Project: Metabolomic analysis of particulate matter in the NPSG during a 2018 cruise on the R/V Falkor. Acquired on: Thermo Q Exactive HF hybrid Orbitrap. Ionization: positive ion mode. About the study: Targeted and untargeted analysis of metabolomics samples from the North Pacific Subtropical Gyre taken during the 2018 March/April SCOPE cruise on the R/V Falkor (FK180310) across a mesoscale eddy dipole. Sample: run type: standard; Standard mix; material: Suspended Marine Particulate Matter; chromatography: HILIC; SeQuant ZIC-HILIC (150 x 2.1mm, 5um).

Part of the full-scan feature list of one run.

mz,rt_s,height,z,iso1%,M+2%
71.030,964,3.3e4,-,-,-
98.069,964,3.2e4,-,-,-
96.089,965,3.1e4,-,-,-
128.082,965,3.0e4,-,-,-
73.065,970,3.9e4,-,-,-
98.097,970,2.6e4,-,-,-
332.207,971,3.4e4,-,-,-
123.394,971,3.2e4,-,-,-
328.978,971,2.7e4,-,-,-
85.040,971,2.6e4,-,-,-
114.066,971,2.5e4,-,-,-
83.039,972,6.1e4,-,-,-
129.066,972,3.7e4,-,-,-
135.067,972,2.7e4,-,-,-
147.102,972,2.5e4,-,-,-
503.912,972,5.3e4,-,-,-
112.087,972,4.7e4,-,-,-
151.097,972,2.7e4,-,-,-
95.546,973,5.3e4,-,-,-
171.959,973,3.8e4,-,-,-
212.212,973,3.6e4,-,-,-
191.957,973,3.4e4,-,-,-
245.139,973,3.4e4,-,-,-
140.107,973,3.2e4,-,-,-
143.067,974,3.9e4,-,-,-
137.060,974,3.7e4,-,-,-
192.954,974,3.5e4,-,-,-
202.180,974,3.1e4,-,-,-
137.984,974,2.9e4,-,-,-
142.035,975,4.0e4,-,-,-
329.964,975,3.7e4,-,-,-
500.949,975,3.6e4,-,-,-
126.103,975,3.4e4,-,-,-
289.984,975,3.2e4,-,-,-
145.935,975,3.1e4,-,-,-
220.118,975,3.1e4,-,-,-
341.196,975,3.0e4,-,-,-
523.896,975,2.4e4,-,-,-
152.107,976,3.5e4,-,-,-
115.123,977,3.5e4,-,-,-
